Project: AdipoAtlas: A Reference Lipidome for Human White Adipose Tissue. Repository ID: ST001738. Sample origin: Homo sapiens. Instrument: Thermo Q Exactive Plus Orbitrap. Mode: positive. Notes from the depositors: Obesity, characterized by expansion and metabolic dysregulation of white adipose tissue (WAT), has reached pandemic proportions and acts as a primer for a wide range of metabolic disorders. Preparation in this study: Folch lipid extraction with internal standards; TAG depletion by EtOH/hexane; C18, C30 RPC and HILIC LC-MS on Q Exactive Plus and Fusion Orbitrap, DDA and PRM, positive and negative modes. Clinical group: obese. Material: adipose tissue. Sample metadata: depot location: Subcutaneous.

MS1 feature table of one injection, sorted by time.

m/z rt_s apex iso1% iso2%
217.105 61 2.0e6 - -
151.097 61 9.5e6 - -
118.087 65 2.9e6 - -
151.097 66 8.5e6 - -
114.092 66 5.0e6 - -
100.076 66 4.2e6 - -
144.982 67 2.7e7 - -
103.956 67 6.5e6 - -
105.954 67 3.2e6 - -
237.102 68 4.1e6 - -
207.159 68 6.3e7 0 1
224.186 68 1.5e7 11 4
208.163 68 6.9e6 5 -
103.956 68 6.0e6 - -
133.086 68 2.6e6 - -
205.079 68 2.2e6 - -
228.196 69 2.8e6 - -
453.167 70 2.3e6 29 8
158.027 71 1.8e7 - -
437.193 71 4.6e6 30 4
119.086 71 4.4e6 10 -
460.269 71 2.8e6 - -
415.211 72 4.3e7 26 -
432.238 72 2.7e7 26 4
325.321 72 3.2e6 25 -
344.335 72 2.1e6 11 -
146.980 72 1.0e7 - -
141.000 74 5.8e6 - -
103.956 74 4.7e6 - -
158.027 75 2.1e7 7 -
343.332 75 9.7e6 - -
371.363 75 2.3e6 - -
384.347 76 3.2e6 29 -
300.290 76 2.8e6 18 -
158.027 78 2.0e7 - -
103.132 79 1.4e7 - -
338.342 79 5.4e6 - -
118.065 79 2.2e6 12 -
146.980 80 7.7e6 - -
141.000 80 6.7e6 - -
